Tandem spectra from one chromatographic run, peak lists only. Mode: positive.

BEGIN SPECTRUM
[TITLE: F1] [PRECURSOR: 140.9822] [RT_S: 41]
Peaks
100.0242/100
82.0136/77
58.9976/32
77.0082/18
118.0348/12
55.9452/9
71.9400/5
57.9346/4
58.9325/3
98.9612/3
END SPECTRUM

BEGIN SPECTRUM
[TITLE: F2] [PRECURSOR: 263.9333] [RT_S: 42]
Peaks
105.0035/100
86.9929/81
184.9420/55
132.9987/55
212.9372/36
202.9529/33
196.9283/28
114.9880/24
68.9823/15
174.9577/12
151.0091/8
214.9392/7
178.9179/6
62.9291/5
195.9217/4
123.0139/4
193.9869/4
END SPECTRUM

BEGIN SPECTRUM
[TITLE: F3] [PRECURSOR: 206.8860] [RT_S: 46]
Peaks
122.9242/100
104.1066/16
94.9292/15
172.0430/7
186.1750/3
END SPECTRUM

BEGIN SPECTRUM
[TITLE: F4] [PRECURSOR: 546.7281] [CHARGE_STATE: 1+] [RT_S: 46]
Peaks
208.9725/100
122.9241/58
124.9222/55
210.9709/31
208.8842/15
206.8859/8
126.9203/5
210.8823/4
END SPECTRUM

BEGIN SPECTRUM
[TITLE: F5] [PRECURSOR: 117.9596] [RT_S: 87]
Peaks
58.0649/100
59.0727/65
76.9326/9
94.9432/5
59.9300/4
END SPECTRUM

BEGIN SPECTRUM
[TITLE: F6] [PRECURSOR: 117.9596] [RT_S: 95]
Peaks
58.0649/100
59.0727/66
76.9327/10
94.9432/5
59.9300/4
END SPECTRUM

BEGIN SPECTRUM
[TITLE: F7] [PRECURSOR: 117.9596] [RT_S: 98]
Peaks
58.0648/100
59.0727/70
76.9326/10
94.9432/5
59.9300/5
END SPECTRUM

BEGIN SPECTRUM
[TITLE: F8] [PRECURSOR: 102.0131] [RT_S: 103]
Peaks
56.9645/100
78.9967/5
60.9574/4
97.0072/4
79.0175/3
END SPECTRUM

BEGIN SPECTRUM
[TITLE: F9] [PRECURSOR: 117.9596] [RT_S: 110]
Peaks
58.0649/100
59.0727/67
76.9327/10
94.9432/6
59.9300/5
END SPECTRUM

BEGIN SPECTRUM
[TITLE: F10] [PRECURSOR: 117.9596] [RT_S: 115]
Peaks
58.0649/100
59.0727/67
76.9326/10
94.9432/5
59.9300/4
END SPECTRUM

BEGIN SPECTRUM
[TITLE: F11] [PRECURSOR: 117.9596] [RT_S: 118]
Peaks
58.0648/100
59.0727/70
76.9326/11
94.9431/5
59.9299/4
END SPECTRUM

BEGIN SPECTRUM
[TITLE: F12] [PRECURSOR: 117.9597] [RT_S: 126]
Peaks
58.0649/100
59.0727/68
76.9326/9
94.9432/5
59.9300/4
END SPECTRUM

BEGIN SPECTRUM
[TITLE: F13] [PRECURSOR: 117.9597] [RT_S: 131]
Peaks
58.0652/100
59.0730/68
76.9331/10
94.9438/5
59.9303/4
END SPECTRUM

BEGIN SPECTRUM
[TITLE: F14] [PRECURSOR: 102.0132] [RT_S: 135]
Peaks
56.9645/100
79.0175/4
END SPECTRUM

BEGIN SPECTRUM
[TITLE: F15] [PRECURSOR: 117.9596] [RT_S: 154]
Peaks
58.0649/100
59.0728/69
76.9327/9
94.9433/4
59.9300/4
END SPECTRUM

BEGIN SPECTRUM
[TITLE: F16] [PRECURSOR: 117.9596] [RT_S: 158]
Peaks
58.0649/100
59.0727/66
76.9327/4
END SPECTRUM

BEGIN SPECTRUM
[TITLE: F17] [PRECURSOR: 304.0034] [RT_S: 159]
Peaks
147.0437/100
208.8827/33
119.0487/28
130.9625/19
180.8879/13
226.8932/10
172.9735/10
157.9655/10
153.9793/7
191.9869/7
144.9587/6
91.0536/5
190.8719/4
127.9549/4
132.0559/4
88.9521/3
194.0035/3
98.0919/3
63.0344/3
END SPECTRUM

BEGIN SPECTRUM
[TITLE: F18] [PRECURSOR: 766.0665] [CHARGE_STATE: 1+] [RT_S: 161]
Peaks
147.0438/100
259.9768/19
272.9846/19
285.9928/15
260.9844/11
119.0489/8
219.9816/8
275.9718/8
218.9735/6
278.9947/6
245.9973/6
277.9877/5
91.0540/4
191.9859/3
157.9649/3
144.9583/3
END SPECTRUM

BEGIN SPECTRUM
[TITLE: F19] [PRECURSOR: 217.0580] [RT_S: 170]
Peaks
143.9942/100
86.0061/56
84.9598/11
129.0716/7
128.9519/7
156.0589/6
113.9649/6
55.0545/6
86.0479/5
163.1328/5
END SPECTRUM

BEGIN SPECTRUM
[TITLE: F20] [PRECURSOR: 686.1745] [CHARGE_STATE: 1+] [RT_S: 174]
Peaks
379.0811/100
325.0702/51
433.0909/48
397.0917/47
349.0698/38
451.1010/32
409.0914/27
295.0603/26
337.0697/25
403.0810/25
391.0817/23
307.0598/21
421.0936/16
427.0961/15
469.1108/14
445.0930/14
439.1046/13
493.1102/10
367.0806/10
361.0703/9
355.0818/9
475.0974/8
457.0990/8
375.0824/7
405.0994/7
415.0842/6
365.1021/6
529.1320/6
295.0941/5
482.6872/5
511.1203/5
364.9663/5
133.1055/5
122.8697/4
END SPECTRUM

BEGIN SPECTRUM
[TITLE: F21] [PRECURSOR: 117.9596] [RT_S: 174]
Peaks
58.0648/100
59.0727/66
76.9326/8
94.9432/4
59.9299/3
END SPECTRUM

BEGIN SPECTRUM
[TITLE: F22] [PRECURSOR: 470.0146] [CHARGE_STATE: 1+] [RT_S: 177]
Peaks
147.0447/100
191.9877/16
259.9781/10
119.0496/7
218.9759/5
219.9834/5
209.9983/4
194.9750/4
187.9412/4
247.9769/4
END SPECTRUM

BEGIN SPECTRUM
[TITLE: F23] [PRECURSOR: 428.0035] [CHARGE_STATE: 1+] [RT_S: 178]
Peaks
147.0437/100
148.0471/29
259.9766/29
191.9864/22
219.9817/12
275.9715/7
119.0495/6
133.1143/5
72.9109/5
END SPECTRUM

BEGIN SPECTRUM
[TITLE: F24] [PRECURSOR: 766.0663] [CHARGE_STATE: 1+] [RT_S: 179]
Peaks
147.0438/100
285.9927/21
259.9766/21
272.9846/19
260.9845/16
275.9715/13
119.0489/10
219.9822/10
218.9744/7
157.9658/7
173.9613/6
191.9868/6
245.9977/5
91.0539/5
277.9879/4
278.9948/4
233.9974/4
144.9576/4
217.9515/4
365.0044/3
233.9615/3
END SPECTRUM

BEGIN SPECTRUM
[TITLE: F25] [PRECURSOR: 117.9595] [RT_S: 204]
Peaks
58.0652/100
59.0731/66
76.9331/7
94.9437/4
END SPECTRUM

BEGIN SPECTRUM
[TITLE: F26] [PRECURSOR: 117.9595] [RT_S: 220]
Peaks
58.0652/100
59.0731/65
76.9331/7
94.9438/3
59.9303/3
END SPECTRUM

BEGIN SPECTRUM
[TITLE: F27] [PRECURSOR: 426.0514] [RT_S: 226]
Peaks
246.9928/100
223.9767/80
343.9980/52
241.9873/22
314.9955/16
237.9561/11
194.9737/9
316.0032/9
265.0033/9
217.9900/7
205.9672/4
221.9612/4
END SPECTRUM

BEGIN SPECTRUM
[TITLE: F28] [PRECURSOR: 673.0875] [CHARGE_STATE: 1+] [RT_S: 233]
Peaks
462.0023/100
343.9972/54
314.9945/31
354.9893/28
452.0182/23
331.9973/23
341.9814/22
257.0447/18
480.0128/18
367.9980/18
372.9994/17
359.9915/17
434.0086/15
476.0166/13
342.9886/12
481.0203/11
463.0094/11
328.9747/10
355.9971/10
340.0023/9
271.0597/9
432.9989/9
346.9840/7
488.0171/7
353.9830/7
328.0022/7
325.9873/6
316.0013/6
326.9924/6
460.0255/6
464.0162/5
349.9867/5
458.0114/5
298.9990/4
470.0082/4
409.0983/4
END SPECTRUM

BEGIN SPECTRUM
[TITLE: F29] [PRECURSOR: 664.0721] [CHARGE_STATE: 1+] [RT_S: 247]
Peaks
423.9861/100
424.9937/54
453.9954/51
477.9952/42
508.0058/41
450.0015/34
467.0038/29
485.0142/29
438.0014/21
526.0170/19
422.0063/16
443.0035/15
431.9918/14
407.9898/12
468.0130/12
503.0221/11
426.0011/11
382.9840/10
439.0058/10
489.9958/9
436.9937/8
383.9915/8
410.0075/7
395.9921/7
455.0059/7
391.9972/7
395.0726/7
480.0124/6
448.9920/6
461.0160/6
409.0012/6
397.0002/6
427.0092/6
469.0206/6
440.0177/6
419.9916/5
END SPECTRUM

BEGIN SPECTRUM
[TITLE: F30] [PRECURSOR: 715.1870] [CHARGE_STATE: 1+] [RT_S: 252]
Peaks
121.0299/100
379.0872/34
325.0755/32
337.0751/29
403.0888/18
421.0992/18
205.0524/16
249.0794/14
355.0862/14
391.0859/12
307.0649/12
445.0980/12
439.1079/10
499.1067/7
97.0292/7
361.0734/7
457.1083/6
409.0965/5
127.0401/5
91.9408/4
END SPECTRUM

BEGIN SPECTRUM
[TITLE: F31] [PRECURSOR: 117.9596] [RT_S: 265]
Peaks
58.0649/100
59.0727/70
76.9326/10
94.9432/5
59.9300/5
95.0489/3
END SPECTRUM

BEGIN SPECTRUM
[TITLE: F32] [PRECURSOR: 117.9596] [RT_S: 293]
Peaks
58.0650/100
59.0728/67
76.9327/9
94.9433/5
59.9301/4
END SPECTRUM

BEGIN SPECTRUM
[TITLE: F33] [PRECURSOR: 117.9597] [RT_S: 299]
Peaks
58.0649/100
59.0727/68
76.9327/8
94.9432/5
59.9300/4
END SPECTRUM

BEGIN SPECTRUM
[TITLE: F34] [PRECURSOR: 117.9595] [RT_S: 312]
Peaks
58.0648/100
59.0727/67
76.9326/9
94.9432/5
59.9300/4
END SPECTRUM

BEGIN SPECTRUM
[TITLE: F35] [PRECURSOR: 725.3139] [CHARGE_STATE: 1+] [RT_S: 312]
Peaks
146.0620/100
182.0838/32
261.0913/28
169.1359/25
136.0775/22
243.1166/17
217.1372/16
269.1177/16
125.0727/13
118.0658/10
197.1302/10
165.0555/10
342.1828/9
98.0611/7
298.1954/6
358.1451/6
282.1186/6
172.1132/5
228.0621/5
251.1072/5
118.1294/5
358.2956/4
270.0755/4
END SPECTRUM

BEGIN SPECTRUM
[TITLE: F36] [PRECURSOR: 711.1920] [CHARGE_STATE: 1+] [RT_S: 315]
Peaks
147.0461/100
177.0573/23
379.0860/17
391.0872/16
337.0754/15
325.0757/8
409.0981/8
307.0612/7
119.0503/7
313.0770/6
361.0728/6
521.6116/5
190.9447/5
295.0634/5
364.8484/5
179.0493/5
208.0706/5
207.0670/5
END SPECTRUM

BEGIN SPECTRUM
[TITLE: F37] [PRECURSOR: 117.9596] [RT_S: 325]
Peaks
58.0649/100
59.0727/63
76.9326/9
59.9300/4
94.9431/4
END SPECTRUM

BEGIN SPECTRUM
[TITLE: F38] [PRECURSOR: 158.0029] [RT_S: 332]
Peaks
78.9967/100
97.0073/78
106.9916/27
74.9372/22
75.9351/17
93.9457/11
92.9478/11
60.9862/9
125.0023/7
53.9390/5
95.0852/4
58.0648/4
57.9346/4
115.9638/3
57.0697/3
END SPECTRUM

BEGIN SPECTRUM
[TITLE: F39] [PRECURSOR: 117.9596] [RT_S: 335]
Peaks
58.0649/100
59.0727/63
76.9326/9
94.9431/5
59.9300/3
END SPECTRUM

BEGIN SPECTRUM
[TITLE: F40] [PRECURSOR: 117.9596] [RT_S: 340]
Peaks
58.0649/100
59.0727/64
76.9326/9
94.9431/5
59.9300/4
END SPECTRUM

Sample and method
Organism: Piper arboreum
Method: Orbitrap ID-X, LC-MS/MS
Dataset: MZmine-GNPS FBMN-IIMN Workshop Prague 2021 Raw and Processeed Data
